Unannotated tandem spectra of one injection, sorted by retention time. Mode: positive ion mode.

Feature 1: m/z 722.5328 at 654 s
moz 87.0452 ab 415
moz 99.0793 ab 476
moz 117.0894 ab 1000
moz 186.1240 ab 461
moz 233.1740 ab 520
moz 244.1658 ab 703
moz 248.1615 ab 556
moz 273.1855 ab 434
moz 389.2586 ab 434
moz 438.2852 ab 480
moz 447.2972 ab 568
moz 467.3087 ab 483
moz 496.3315 ab 458
moz 505.3358 ab 517
moz 563.3814 ab 529
moz 621.4175 ab 498
moz 679.4670 ab 649
moz 685.4396 ab 705

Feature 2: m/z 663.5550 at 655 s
moz 87.0444 ab 45
moz 186.1231 ab 26
moz 207.1365 ab 25
moz 230.1503 ab 41
moz 284.2612 ab 37
moz 293.7222 ab 35
moz 309.2800 ab 24
moz 311.2968 ab 42
moz 357.1935 ab 23
moz 365.1356 ab 40
moz 495.2711 ab 30
moz 533.3361 ab 23
moz 545.3378 ab 24
moz 660.5093 ab 42
moz 661.4700 ab 83
moz 661.5745 ab 29
moz 661.7752 ab 52
moz 663.5524 ab 1000

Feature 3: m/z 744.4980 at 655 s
moz 87.0425 ab 179
moz 101.0966 ab 77
moz 200.1204 ab 89
moz 257.1696 ab 71
moz 295.8617 ab 95
moz 309.2785 ab 274
moz 389.2511 ab 71
moz 401.2388 ab 78
moz 417.2468 ab 68
moz 725.5004 ab 415
moz 725.8316 ab 394
moz 726.1677 ab 197
moz 726.5099 ab 131
moz 741.4969 ab 84
moz 741.6004 ab 95
moz 742.5051 ab 296
moz 742.8401 ab 215
moz 744.5015 ab 1000

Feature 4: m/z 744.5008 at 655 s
moz 87.0457 ab 167
moz 117.0923 ab 96
moz 229.1454 ab 115
moz 309.2766 ab 79
moz 316.2052 ab 51
moz 568.3667 ab 51
moz 677.4344 ab 51
moz 725.4970 ab 192
moz 725.8307 ab 322
moz 726.1634 ab 152
moz 726.5200 ab 58
moz 740.8600 ab 71
moz 741.4946 ab 80
moz 741.5958 ab 149
moz 742.5145 ab 249
moz 742.5728 ab 82
moz 742.8484 ab 242
moz 744.5004 ab 1000

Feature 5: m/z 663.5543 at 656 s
moz 99.0823 ab 18
moz 101.0721 ab 24
moz 233.1742 ab 17
moz 264.1837 ab 18
moz 310.3040 ab 29
moz 311.2967 ab 18
moz 365.2757 ab 18
moz 369.7619 ab 24
moz 422.2272 ab 20
moz 552.3322 ab 17
moz 570.4733 ab 23
moz 660.4620 ab 19
moz 660.5275 ab 28
moz 661.4562 ab 132
moz 661.5481 ab 28
moz 661.6478 ab 32
moz 661.7856 ab 82
moz 663.5538 ab 1000

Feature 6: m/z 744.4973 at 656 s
moz 87.0443 ab 130
moz 115.0765 ab 54
moz 145.0827 ab 46
moz 214.1342 ab 42
moz 216.9252 ab 41
moz 287.1851 ab 60
moz 309.2816 ab 136
moz 310.2840 ab 47
moz 337.2433 ab 41
moz 677.5857 ab 64
moz 725.5000 ab 210
moz 725.8314 ab 217
moz 726.1703 ab 206
moz 726.5052 ab 42
moz 741.5532 ab 103
moz 742.5103 ab 207
moz 742.8519 ab 87
moz 744.4982 ab 1000

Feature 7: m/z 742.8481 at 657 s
moz 81.0322 ab 424
moz 87.0433 ab 948
moz 200.1233 ab 297
moz 309.2772 ab 511
moz 315.2045 ab 236
moz 337.1046 ab 572
moz 425.2084 ab 249
moz 553.3597 ab 236
moz 725.5003 ab 415
moz 725.8093 ab 319
moz 726.1966 ab 249
moz 731.1462 ab 271
moz 739.4688 ab 332
moz 739.5097 ab 244
moz 739.5701 ab 336
moz 739.6230 ab 306
moz 740.5961 ab 397
moz 742.8438 ab 1000

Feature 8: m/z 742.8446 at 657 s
moz 81.0305 ab 270
moz 87.0436 ab 603
moz 117.0983 ab 132
moz 185.1168 ab 154
moz 186.1287 ab 127
moz 200.1208 ab 132
moz 394.2429 ab 154
moz 425.2155 ab 241
moz 442.3365 ab 127
moz 684.4832 ab 197
moz 725.4980 ab 241
moz 725.8484 ab 141
moz 739.5139 ab 224
moz 739.5787 ab 278
moz 740.5186 ab 170
moz 740.8667 ab 297
moz 741.1978 ab 297
moz 742.8424 ab 1000

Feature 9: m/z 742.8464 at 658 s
moz 87.0430 ab 402
moz 229.1474 ab 166
moz 295.8621 ab 129
moz 309.2806 ab 144
moz 337.1037 ab 232
moz 345.2164 ab 178
moz 401.2317 ab 217
moz 425.2232 ab 210
moz 475.2924 ab 185
moz 701.4673 ab 134
moz 720.5140 ab 171
moz 725.4912 ab 149
moz 738.7838 ab 151
moz 739.5275 ab 173
moz 739.6197 ab 239
moz 740.5945 ab 229
moz 740.8525 ab 424
moz 742.8511 ab 1000

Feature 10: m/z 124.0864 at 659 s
moz 84.0465 ab 20
moz 124.0870 ab 1000

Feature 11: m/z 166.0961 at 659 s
moz 124.0869 ab 1000
moz 125.0721 ab 61
moz 148.0901 ab 68
moz 166.0969 ab 599

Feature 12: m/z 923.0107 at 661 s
moz 245.9357 ab 54
moz 247.9335 ab 213
moz 248.9189 ab 122
moz 250.9129 ab 118
moz 319.9337 ab 88
moz 320.9175 ab 51
moz 321.9314 ab 160
moz 339.9321 ab 61
moz 341.9381 ab 135
moz 342.9252 ab 89
moz 431.9456 ab 67
moz 453.9556 ab 99
moz 565.9596 ab 262
moz 677.9769 ab 389
moz 678.9691 ab 96
moz 789.9900 ab 441
moz 791.0060 ab 69
moz 923.0143 ab 1000

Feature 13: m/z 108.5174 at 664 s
moz 94.0129 ab 339
moz 97.0081 ab 1000
moz 97.1284 ab 322
moz 98.0137 ab 473
moz 98.9519 ab 152
moz 100.0013 ab 250
moz 100.0122 ab 303
moz 106.0147 ab 893
moz 107.0110 ab 232

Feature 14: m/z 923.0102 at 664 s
moz 229.9208 ab 38
moz 245.9395 ab 40
moz 247.9317 ab 160
moz 250.9129 ab 64
moz 256.9673 ab 42
moz 319.9355 ab 96
moz 321.9279 ab 149
moz 339.9390 ab 40
moz 453.9486 ab 63
moz 545.9642 ab 54
moz 565.9630 ab 197
moz 657.9695 ab 51
moz 677.9768 ab 365
moz 678.9713 ab 46
moz 789.9918 ab 513
moz 790.9897 ab 55
moz 808.0015 ab 44
moz 923.0108 ab 1000

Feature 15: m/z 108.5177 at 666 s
moz 77.9962 ab 59
moz 80.9379 ab 68
moz 86.0050 ab 172
moz 87.0048 ab 1000
moz 88.0045 ab 114
moz 90.9469 ab 49
moz 95.0127 ab 320
moz 95.9412 ab 51
moz 96.0097 ab 896
moz 97.0105 ab 59
moz 97.9067 ab 78
moz 97.9541 ab 87
moz 98.0152 ab 384
moz 99.9484 ab 64
moz 105.0123 ab 114
moz 105.9314 ab 53
moz 106.0139 ab 263

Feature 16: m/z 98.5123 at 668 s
moz 86.0071 ab 54
moz 87.0047 ab 927
moz 88.0059 ab 78
moz 90.9483 ab 83
moz 96.0093 ab 1000
moz 97.0102 ab 327

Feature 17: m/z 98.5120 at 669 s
moz 87.0039 ab 752
moz 89.9606 ab 47
moz 90.9480 ab 96
moz 96.0094 ab 1000
moz 97.0099 ab 298

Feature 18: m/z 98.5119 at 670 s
moz 77.9999 ab 98
moz 86.9745 ab 43
moz 87.0039 ab 870
moz 88.0041 ab 139
moz 90.9420 ab 64
moz 96.0101 ab 1000
moz 97.0086 ab 307

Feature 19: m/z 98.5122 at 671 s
moz 77.0009 ab 46
moz 86.0056 ab 40
moz 86.9779 ab 47
moz 87.0039 ab 569
moz 87.0685 ab 46
moz 88.0028 ab 198
moz 90.9459 ab 50
moz 94.9449 ab 47
moz 96.0089 ab 1000
moz 96.0678 ab 50
moz 97.0113 ab 166

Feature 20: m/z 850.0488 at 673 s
moz 245.9378 ab 66
moz 451.9609 ab 40
moz 563.9634 ab 61
moz 675.9780 ab 142
moz 694.0095 ab 40
moz 807.8461 ab 42
moz 808.0014 ab 1000
moz 809.0082 ab 122
moz 850.0461 ab 252

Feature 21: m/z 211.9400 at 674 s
moz 105.0345 ab 147
moz 106.0345 ab 62
moz 133.0983 ab 97
moz 149.0619 ab 556
moz 162.0110 ab 143
moz 166.9813 ab 64
moz 170.9131 ab 316
moz 177.9553 ab 70
moz 180.9067 ab 48
moz 182.9134 ab 59
moz 188.0055 ab 55
moz 188.9225 ab 558
moz 193.9300 ab 99
moz 194.9308 ab 62
moz 207.0542 ab 51
moz 207.9535 ab 62
moz 208.1652 ab 77
moz 211.9379 ab 1000

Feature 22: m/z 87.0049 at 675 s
moz 86.0080 ab 280
moz 86.5073 ab 80
moz 87.0046 ab 1000

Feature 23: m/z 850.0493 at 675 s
moz 245.9400 ab 55
moz 675.9847 ab 78
moz 808.0017 ab 1000
moz 809.0028 ab 202
moz 850.0431 ab 316

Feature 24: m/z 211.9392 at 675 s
moz 105.0374 ab 220
moz 121.1078 ab 94
moz 136.9333 ab 58
moz 148.9450 ab 78
moz 149.0556 ab 301
moz 149.9401 ab 92
moz 150.0652 ab 116
moz 162.0067 ab 90
moz 168.0074 ab 70
moz 170.9159 ab 176
moz 171.9116 ab 64
moz 185.0322 ab 74
moz 188.9274 ab 122
moz 190.9261 ab 76
moz 193.9293 ab 130
moz 199.9101 ab 80
moz 206.9380 ab 180
moz 211.9398 ab 1000

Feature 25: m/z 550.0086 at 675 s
moz 115.9600 ab 183
moz 133.9703 ab 277
moz 151.9815 ab 76
moz 229.9231 ab 42
moz 246.9273 ab 44
moz 247.9311 ab 78
moz 525.9968 ab 52
moz 526.9927 ab 1000
moz 527.4975 ab 326
moz 527.9948 ab 130
moz 537.5021 ab 42
moz 538.4974 ab 41

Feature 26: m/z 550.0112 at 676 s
moz 113.9642 ab 83
moz 115.9590 ab 413
moz 117.9562 ab 49
moz 133.9713 ab 382
moz 151.9824 ab 150
moz 247.9339 ab 87
moz 248.9195 ab 68
moz 321.9282 ab 52
moz 470.9830 ab 52
moz 518.2651 ab 48
moz 525.9972 ab 222
moz 526.9913 ab 1000
moz 527.4928 ab 412
moz 527.9862 ab 121
moz 528.9966 ab 41
moz 537.0038 ab 107
moz 537.9978 ab 68
moz 538.4990 ab 58

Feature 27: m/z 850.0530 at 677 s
moz 245.9384 ab 63
moz 543.9454 ab 47
moz 675.9846 ab 131
moz 676.9829 ab 55
moz 695.9932 ab 40
moz 808.0001 ab 1000
moz 809.0008 ab 153
moz 850.0507 ab 386

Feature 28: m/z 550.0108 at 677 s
moz 115.9593 ab 242
moz 133.9687 ab 336
moz 151.9805 ab 100
moz 247.9315 ab 77
moz 248.9207 ab 47
moz 321.9334 ab 60
moz 453.9427 ab 42
moz 466.7742 ab 40
moz 470.9796 ab 59
moz 525.9944 ab 132
moz 526.9916 ab 1000
moz 527.5002 ab 339
moz 527.9962 ab 110
moz 528.9731 ab 59
moz 536.9999 ab 105
moz 537.9960 ab 73

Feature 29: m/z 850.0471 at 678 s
moz 245.9379 ab 53
moz 675.9755 ab 85
moz 808.0032 ab 1000
moz 809.0109 ab 126
moz 850.0498 ab 318

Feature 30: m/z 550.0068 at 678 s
moz 115.9595 ab 279
moz 133.9687 ab 246
moz 151.9818 ab 107
moz 247.9354 ab 92
moz 341.9389 ab 42
moz 453.9527 ab 53
moz 470.9823 ab 49
moz 525.9979 ab 85
moz 526.9921 ab 1000
moz 527.4992 ab 256
moz 527.9970 ab 190
moz 536.9871 ab 42
moz 538.0018 ab 78
moz 539.4973 ab 62

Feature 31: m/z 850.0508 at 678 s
moz 655.9702 ab 52
moz 675.9756 ab 92
moz 808.0012 ab 1000
moz 809.0129 ab 214
moz 850.0485 ab 423

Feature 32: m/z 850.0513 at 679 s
moz 675.9785 ab 52
moz 807.8870 ab 44
moz 808.0010 ab 1000
moz 809.0032 ab 129
moz 850.0538 ab 366

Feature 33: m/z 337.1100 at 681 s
moz 83.0874 ab 15
moz 98.9851 ab 72
moz 105.0302 ab 19
moz 112.8611 ab 15
moz 188.0266 ab 18
moz 212.9868 ab 17
moz 232.8718 ab 26
moz 241.0560 ab 20
moz 250.8797 ab 48
moz 290.8850 ab 18
moz 291.8750 ab 16
moz 296.8754 ab 18
moz 306.8571 ab 16
moz 311.0500 ab 16
moz 312.8416 ab 56
moz 312.8909 ab 22
moz 330.8473 ab 185
moz 337.1049 ab 1000

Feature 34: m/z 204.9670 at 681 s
moz 105.0342 ab 1000
moz 118.9164 ab 45
moz 124.9721 ab 68
moz 126.0511 ab 53
moz 131.9778 ab 71
moz 150.9779 ab 96
moz 152.9879 ab 40
moz 165.1138 ab 71
moz 165.9094 ab 83
moz 168.9958 ab 189
moz 181.9376 ab 51
moz 183.9489 ab 61
moz 186.9495 ab 68
moz 189.9274 ab 56
moz 195.0107 ab 126
moz 195.9094 ab 51
moz 199.9718 ab 83

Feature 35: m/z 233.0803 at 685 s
moz 89.0570 ab 71
moz 118.9186 ab 76
moz 130.9800 ab 63
moz 149.0605 ab 58
moz 188.9238 ab 182
moz 190.9671 ab 68
moz 192.9688 ab 111
moz 193.9319 ab 78
moz 197.0172 ab 96
moz 206.9325 ab 73
moz 210.9345 ab 84
moz 211.9392 ab 471
moz 215.0184 ab 58
moz 221.9068 ab 89
moz 226.8747 ab 152
moz 227.9307 ab 58
moz 229.9462 ab 68
moz 233.0780 ab 1000

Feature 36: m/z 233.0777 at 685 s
moz 121.9722 ab 77
moz 136.9327 ab 50
moz 140.0581 ab 52
moz 170.9163 ab 131
moz 173.0774 ab 46
moz 175.9264 ab 48
moz 184.9322 ab 60
moz 188.9216 ab 120
moz 191.9348 ab 74
moz 193.9334 ab 208
moz 194.9705 ab 50
moz 201.9144 ab 88
moz 210.9303 ab 64
moz 211.9373 ab 478
moz 219.0687 ab 52
moz 220.9686 ab 72
moz 223.9239 ab 55
moz 233.0807 ab 1000

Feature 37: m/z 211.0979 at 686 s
moz 84.9600 ab 94
moz 105.0334 ab 215
moz 131.9747 ab 45
moz 148.9331 ab 40
moz 149.0598 ab 1000
moz 150.0630 ab 127
moz 162.0111 ab 40
moz 168.0999 ab 46
moz 174.9483 ab 56
moz 193.9293 ab 52
moz 209.2506 ab 48

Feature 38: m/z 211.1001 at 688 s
moz 89.0615 ab 52
moz 100.9757 ab 63
moz 105.0349 ab 330
moz 113.9571 ab 56
moz 121.0271 ab 65
moz 123.0446 ab 195
moz 133.0635 ab 65
moz 149.0581 ab 1000
moz 149.9892 ab 76
moz 150.0650 ab 165
moz 188.9241 ab 137
moz 192.1120 ab 69
moz 193.9298 ab 76
moz 195.1239 ab 85
moz 195.9289 ab 61
moz 202.1325 ab 65
moz 205.1365 ab 78
moz 206.9318 ab 59

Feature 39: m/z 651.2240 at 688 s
moz 87.0453 ab 60
moz 105.0361 ab 58
moz 144.0985 ab 62
moz 164.0320 ab 101
moz 262.8981 ab 66
moz 265.0089 ab 64
moz 295.0196 ab 62
moz 306.8609 ab 109
moz 337.1057 ab 1000
moz 338.1076 ab 138
moz 339.1078 ab 125
moz 430.2249 ab 58
moz 435.8549 ab 76
moz 528.3487 ab 74
moz 552.6445 ab 107
moz 583.4952 ab 86
moz 607.0217 ab 68
moz 608.8149 ab 60

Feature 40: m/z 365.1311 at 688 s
moz 149.0172 ab 47
moz 149.1333 ab 64
moz 150.9855 ab 59
moz 188.9285 ab 66
moz 202.9007 ab 54
moz 247.9000 ab 57
moz 249.8799 ab 61
moz 283.9091 ab 52
moz 285.9069 ab 52
moz 290.8936 ab 78
moz 302.9548 ab 57
moz 307.8538 ab 52
moz 320.8510 ab 50
moz 327.8838 ab 66
moz 333.3774 ab 64
moz 336.8414 ab 71
moz 359.3343 ab 66
moz 365.1358 ab 1000

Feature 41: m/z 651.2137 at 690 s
moz 270.8438 ab 45
moz 300.0175 ab 62
moz 337.0548 ab 124
moz 337.1037 ab 1000
moz 338.1094 ab 143
moz 339.1112 ab 77
moz 359.9376 ab 53
moz 392.7998 ab 60
moz 406.8870 ab 51
moz 414.9862 ab 55
moz 462.3372 ab 64
moz 488.4749 ab 55
moz 516.1743 ab 66
moz 552.5063 ab 55
moz 555.6479 ab 45
moz 567.7733 ab 75
moz 578.6838 ab 68
moz 618.3580 ab 75

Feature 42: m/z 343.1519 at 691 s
moz 105.0346 ab 158
moz 106.0362 ab 43
moz 163.0749 ab 1000
moz 164.0789 ab 102

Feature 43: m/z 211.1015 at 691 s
moz 87.0450 ab 62
moz 97.9892 ab 62
moz 105.0334 ab 881
moz 109.1007 ab 62
moz 149.0267 ab 130
moz 149.0609 ab 1000
moz 150.0662 ab 117
moz 166.0110 ab 65
moz 170.9148 ab 145
moz 175.1463 ab 62
moz 187.0957 ab 70
moz 188.9238 ab 264
moz 188.9841 ab 67
moz 189.0480 ab 86
moz 193.9319 ab 73
moz 201.9370 ab 60
moz 207.9244 ab 67
moz 207.9494 ab 60

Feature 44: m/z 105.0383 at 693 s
moz 77.0389 ab 1000
moz 95.0474 ab 329

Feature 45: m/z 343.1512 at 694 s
moz 105.0311 ab 163
moz 163.0746 ab 1000
moz 164.0792 ab 241
moz 295.3563 ab 46
moz 300.8766 ab 40

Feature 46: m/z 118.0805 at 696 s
moz 76.9317 ab 834
moz 112.9536 ab 1000

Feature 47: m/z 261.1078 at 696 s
moz 85.0991 ab 70
moz 105.0373 ab 78
moz 154.9454 ab 53
moz 165.1278 ab 63
moz 165.9573 ab 70
moz 196.9262 ab 85
moz 203.0765 ab 60
moz 215.0243 ab 48
moz 217.2023 ab 85
moz 231.0432 ab 60
moz 233.9675 ab 65
moz 236.8894 ab 40
moz 236.9491 ab 60
moz 237.9466 ab 60
moz 238.9293 ab 60
moz 250.9037 ab 63
moz 261.1086 ab 1000

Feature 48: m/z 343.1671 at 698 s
moz 105.0323 ab 152
moz 106.0360 ab 53
moz 163.0759 ab 1000
moz 164.0807 ab 130
moz 300.9876 ab 42

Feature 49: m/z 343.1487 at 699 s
moz 105.0315 ab 114
moz 163.0760 ab 1000
moz 164.0798 ab 143

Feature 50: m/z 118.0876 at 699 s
moz 84.9477 ab 86
moz 91.0530 ab 65
moz 94.0131 ab 104
moz 100.9523 ab 65
moz 112.9542 ab 77
moz 118.0865 ab 1000

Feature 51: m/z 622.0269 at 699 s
moz 96.0421 ab 94
moz 159.9626 ab 97
moz 243.9413 ab 72
moz 289.9481 ab 81
moz 293.0832 ab 85
moz 324.8604 ab 88
moz 324.9035 ab 78
moz 331.9521 ab 182
moz 387.8248 ab 107
moz 475.9978 ab 129
moz 477.9980 ab 169
moz 491.5071 ab 78
moz 540.9987 ab 122
moz 555.7305 ab 88
moz 559.0302 ab 75
moz 579.8217 ab 91
moz 582.7360 ab 75
moz 622.0336 ab 1000

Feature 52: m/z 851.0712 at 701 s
moz 175.9863 ab 40
moz 212.9158 ab 46
moz 245.9378 ab 43
moz 319.9345 ab 45
moz 451.9555 ab 51
moz 543.9574 ab 40
moz 655.9724 ab 48
moz 675.9858 ab 112
moz 808.0022 ab 1000
moz 809.0090 ab 190

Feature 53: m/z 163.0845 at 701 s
moz 105.0338 ab 1000
moz 106.0383 ab 189
moz 112.9526 ab 55
moz 116.9651 ab 91
moz 119.9621 ab 101
moz 127.0357 ab 91
moz 128.0805 ab 70
moz 132.9631 ab 98
moz 137.0090 ab 82
moz 140.9737 ab 70
moz 149.9772 ab 61
moz 150.9651 ab 58

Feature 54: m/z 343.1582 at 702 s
moz 105.0337 ab 362
moz 163.0748 ab 1000
moz 164.0766 ab 126
moz 216.0251 ab 58
moz 216.9856 ab 40

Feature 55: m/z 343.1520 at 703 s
moz 105.0333 ab 200
moz 163.0751 ab 1000
moz 164.0807 ab 111
moz 165.0818 ab 48
moz 233.0262 ab 45
moz 267.0037 ab 42
moz 304.8932 ab 46
moz 327.8800 ab 46
moz 341.2552 ab 41

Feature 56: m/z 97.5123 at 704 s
moz 80.9748 ab 347
moz 87.0020 ab 736
moz 95.0142 ab 569
moz 96.0117 ab 1000

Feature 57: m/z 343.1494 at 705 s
moz 105.0331 ab 595
moz 106.0392 ab 52
moz 133.1065 ab 50
moz 136.9308 ab 45
moz 149.0495 ab 41
moz 161.9261 ab 48
moz 163.0527 ab 121
moz 163.0743 ab 1000
moz 164.0791 ab 223
moz 239.2279 ab 43

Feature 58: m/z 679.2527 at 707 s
moz 150.0627 ab 82
moz 337.1023 ab 385
moz 338.1057 ab 94
moz 365.1366 ab 1000
moz 366.1381 ab 258
moz 367.8219 ab 82
moz 386.8006 ab 82
moz 406.7722 ab 116
moz 444.0276 ab 96
moz 475.8889 ab 94
moz 521.0145 ab 71
moz 528.3298 ab 82
moz 560.5044 ab 85
moz 567.8484 ab 88
moz 583.0394 ab 85
moz 597.9317 ab 136
moz 597.9559 ab 147
moz 660.7360 ab 74

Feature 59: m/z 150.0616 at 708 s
moz 82.0083 ab 64
moz 88.9528 ab 57
moz 89.0235 ab 77
moz 89.0656 ab 98
moz 97.0309 ab 80
moz 99.0059 ab 90
moz 100.9915 ab 52
moz 104.0039 ab 98
moz 105.0112 ab 64
moz 105.0337 ab 1000
moz 106.0285 ab 90
moz 122.0186 ab 62
moz 126.9727 ab 113
moz 128.0205 ab 57
moz 132.0100 ab 57
moz 140.9509 ab 62
moz 144.9839 ab 46
moz 150.0627 ab 848

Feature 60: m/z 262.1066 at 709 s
moz 95.0104 ab 824
moz 150.9865 ab 735
moz 152.9294 ab 589
moz 157.1243 ab 765
moz 170.9131 ab 853
moz 200.9449 ab 912
moz 202.0717 ab 647
moz 214.9319 ab 706
moz 232.9200 ab 500
moz 250.0276 ab 530
moz 255.0641 ab 559
moz 256.9319 ab 1000

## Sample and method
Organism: Homo sapiens
Instrument: maXis
Study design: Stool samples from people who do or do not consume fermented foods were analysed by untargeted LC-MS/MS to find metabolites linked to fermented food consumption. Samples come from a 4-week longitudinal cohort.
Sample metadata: material: feces
Dataset: Danone fermentation study
Tags: fecal, fermentation, fermented foods
Accession: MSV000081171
